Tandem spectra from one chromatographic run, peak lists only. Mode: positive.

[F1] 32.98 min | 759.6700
strong (>30%): 683.630 701.601
medium (5-30%): 665.584
weak (<5%): 702.312

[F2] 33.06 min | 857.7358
strong (>30%): 165.091 179.106 441.372
medium (5-30%): 151.075 175.075 177.091 189.090 191.106 205.122 219.137 443.387 591.440
weak (<5%): 97.101 111.116 203.106 217.122 231.138 245.153 325.142 367.189 415.357 429.371

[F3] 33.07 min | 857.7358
strong (>30%): 441.372 591.478
medium (5-30%): 443.393 593.476 839.740
weak (<5%): 179.067 189.025 415.325 417.421 429.418 577.474 579.486 590.591 592.603 633.564 840.597

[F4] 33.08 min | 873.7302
strong (>30%): 855.703 856.905
medium (5-30%): 439.378 441.375 589.631 591.001 591.627 607.515 719.297 787.552 805.425 837.543
weak (<5%): 415.451 457.357 562.725 578.778 593.555 595.460 600.566 606.570 618.851 737.361 806.463 815.597 817.961 841.558 845.535 864.774

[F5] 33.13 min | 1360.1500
strong (>30%): 855.746 857.779 873.729 1302.220 1342.172
medium (5-30%): 441.364 589.464 857.034 930.752 931.793 1284.117 1300.123 1301.273 1328.068 1341.436 1342.942
weak (<5%): 591.527 593.445 814.727 929.852 946.143 1291.137 1298.891 1324.155

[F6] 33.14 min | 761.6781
strong (>30%): 184.073 667.602 761.682
medium (5-30%): 384.325 385.328 386.332 401.351 402.355 403.357 495.343
weak (<5%): 97.101 109.099 156.133 165.090 185.076 206.064 236.116 378.990 527.633 528.290 623.240 666.596 674.258 692.317 743.292

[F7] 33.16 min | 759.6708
strong (>30%): 384.325 401.351
medium (5-30%): 665.596
weak (<5%): 95.871 100.960 102.127 130.090 178.137 184.074 229.087 232.789 233.231 396.959 448.198 562.940 564.815 701.980

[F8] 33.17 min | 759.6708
strong (>30%): 665.655 683.641 701.606
weak (<5%): 702.337

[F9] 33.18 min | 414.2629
strong (>30%): 395.362 396.301 397.271
medium (5-30%): 215.972
weak (<5%): 97.116 200.060 201.072 215.065 217.033 228.913 241.167 255.177 269.197 270.058 273.225 283.227 297.226 301.224 343.346

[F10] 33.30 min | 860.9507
strong (>30%): 300.325 860.949
medium (5-30%): 296.331 356.388
weak (<5%): 272.294 282.315 297.334 301.329 328.357 338.378 352.393 357.391 842.941 843.944

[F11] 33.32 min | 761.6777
strong (>30%): 667.673 685.700 703.680
medium (5-30%): 666.705 684.836 702.759 743.607
weak (<5%): 701.796 704.416 742.952 744.608

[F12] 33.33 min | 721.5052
strong (>30%): 705.557
medium (5-30%): 654.400 663.647 703.673 704.870
weak (<5%): 291.151 335.285 579.362 582.323 617.365 620.425 661.543 664.633 666.410 706.245

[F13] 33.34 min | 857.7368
strong (>30%): 165.091 179.106 441.372
medium (5-30%): 151.075 175.075 177.091 189.091 191.106 203.106 205.122 217.122 219.137 325.142 443.387 591.438
weak (<5%): 95.085 97.101 109.101 111.116 123.116 245.153 313.142 367.190 415.356 427.357 429.371 590.427 633.480

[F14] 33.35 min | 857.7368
strong (>30%): 441.412 591.537 839.879
medium (5-30%): 443.420 590.666 593.525
weak (<5%): 179.010 415.453 417.466 429.505 577.510 579.534 633.601 789.452 813.745 821.705 825.972

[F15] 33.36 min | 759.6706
strong (>30%): 384.325 401.352
medium (5-30%): 102.127 367.300 665.593
weak (<5%): 92.025 128.079 202.072 231.207 260.195 279.012 346.891 355.301 510.283 532.804 537.324 564.264 637.428 682.027 682.139 737.184

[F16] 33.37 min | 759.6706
strong (>30%): 665.655 683.672 701.627
weak (<5%): 702.326

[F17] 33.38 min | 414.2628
strong (>30%): 395.366 396.298 397.347
medium (5-30%): 215.984
weak (<5%): 109.079 200.041 201.032 217.104 241.062 255.148 259.225 301.229 355.223

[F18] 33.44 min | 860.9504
strong (>30%): 860.949
medium (5-30%): 296.330 300.325 356.388
weak (<5%): 272.294 282.315 301.328 324.362 328.357 338.377 352.393 357.391 842.939 843.939

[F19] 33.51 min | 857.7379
strong (>30%): 165.091 179.106 441.372
medium (5-30%): 151.075 175.075 177.090 189.091 191.106 205.122 217.122 219.137 325.143 443.387 591.440
weak (<5%): 95.085 97.100 109.101 111.116 203.106 231.137 245.153 415.356 429.371 579.399 590.427 633.476

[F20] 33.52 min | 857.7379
strong (>30%): 441.380 591.459
medium (5-30%): 443.417 579.424 590.701 593.472 839.674
weak (<5%): 179.027 189.089 415.363 417.419 429.419 577.427 592.182 633.602 789.385 821.526 840.708

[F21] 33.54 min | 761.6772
strong (>30%): 685.697 703.693
medium (5-30%): 666.821 667.695 684.752 702.849 743.651
weak (<5%): 692.374 701.609 704.478

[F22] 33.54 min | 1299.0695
strong (>30%): 165.090 485.361 589.423 815.725 853.703 871.714 1282.064
medium (5-30%): 151.075 323.125 325.142 453.372 469.366 537.434 549.434 587.409 601.421 605.418 629.453 839.713 855.719 856.724 857.725 870.707 997.763 1001.753 1003.766 1015.767 1033.778

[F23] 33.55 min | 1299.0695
strong (>30%): 853.833 871.842 1282.150
medium (5-30%): 325.143 589.567 815.839 855.865 856.825 857.837 870.851 998.012 1001.879 1015.941 1033.820 1264.113 1282.992
weak (<5%): 469.449 485.439 587.533 601.575 629.618 838.906 839.998 852.914 883.913 999.937 1003.972 1254.304

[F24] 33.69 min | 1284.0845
strong (>30%): 855.720 1284.082
medium (5-30%): 165.091 325.142 453.372 469.366 589.423 815.726 854.711 999.775 1266.072
weak (<5%): 189.091 191.070 205.086 311.126 323.127 519.419 537.428 549.429 561.430 571.411 576.413 577.424 837.710 867.719 985.763 1017.789

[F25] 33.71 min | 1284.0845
strong (>30%): 855.792 1266.153
medium (5-30%): 325.115 453.371 589.452 815.788 855.034 867.778 985.852 999.782
weak (<5%): 469.443 537.483 747.713 837.841 839.769 856.753 987.876 1017.869

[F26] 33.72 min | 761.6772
strong (>30%): 667.656 685.671 702.849 703.662
medium (5-30%): 666.678 684.837 743.604
weak (<5%): 665.730 692.379 701.748 704.464 742.838 744.545

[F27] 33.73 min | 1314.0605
strong (>30%): 1297.050
medium (5-30%): 165.091 601.388 1017.747 1029.751 1030.754 1279.040
weak (<5%): 457.330 483.346 549.392 602.390 868.686 923.707 1269.055 1296.070

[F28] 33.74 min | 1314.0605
strong (>30%): 1297.152
medium (5-30%): 1030.865 1279.206 1296.367
weak (<5%): 747.698 748.762 857.700 858.805 868.741 886.821 1029.866 1278.321 1298.129

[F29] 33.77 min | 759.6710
strong (>30%): 665.621 683.620 701.587
weak (<5%): 702.531 759.680

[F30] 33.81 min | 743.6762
strong (>30%): 384.325 386.341 605.234 674.307
medium (5-30%): 95.085 139.058 209.010 221.048 237.042 314.112 355.297 375.358 381.172 383.183 401.350 403.366 430.901 521.872 530.342 569.770 577.237 606.251 647.917 667.604 675.322 704.033 725.370 726.340

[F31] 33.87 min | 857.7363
strong (>30%): 165.091 179.106 441.372
medium (5-30%): 151.075 175.075 177.090 189.090 191.106 205.122 219.138 325.142 326.146 443.387 590.427 591.434
weak (<5%): 97.101 111.116 191.070 203.106 217.122 245.153 311.127 323.126 324.130 415.354 577.419 578.427 589.422

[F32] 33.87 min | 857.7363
strong (>30%): 441.403 591.493
medium (5-30%): 443.396 590.518 593.508 839.704
weak (<5%): 189.072 325.181 326.164 415.409 417.465 427.465 429.367 577.517 578.484 579.529 589.538 592.129 633.570 789.497 829.791 840.564

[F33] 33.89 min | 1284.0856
strong (>30%): 855.786 1266.139
medium (5-30%): 325.101 453.461 589.550 815.764 854.934 867.748 985.802 999.828 1017.935
weak (<5%): 427.417 469.416 747.741 827.930 837.822 839.901 854.164 987.927 1238.108 1256.312 1267.080

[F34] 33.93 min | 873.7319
strong (>30%): 607.523 805.343 855.663
medium (5-30%): 457.485 589.564 719.352 787.426 837.568 856.650
weak (<5%): 576.604 595.486 600.602 606.874 701.450 737.382 747.738 803.531 806.409 813.678 829.817 838.627 864.444

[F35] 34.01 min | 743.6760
strong (>30%): 384.325 386.340 605.234 674.306
medium (5-30%): 111.116 201.844 211.893 221.047 237.041 253.033 314.112 383.182 401.353 403.365 577.234 606.244 652.632 725.355 726.329

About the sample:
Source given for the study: soil microbial community
Acquired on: LTQ Orbitrap Velos Pro
Study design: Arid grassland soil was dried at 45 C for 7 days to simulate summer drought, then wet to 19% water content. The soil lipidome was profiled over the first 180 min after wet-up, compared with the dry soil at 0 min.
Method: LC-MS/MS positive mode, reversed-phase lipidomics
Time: 90 min after wet-up
Material: arid grassland soil
Treatment: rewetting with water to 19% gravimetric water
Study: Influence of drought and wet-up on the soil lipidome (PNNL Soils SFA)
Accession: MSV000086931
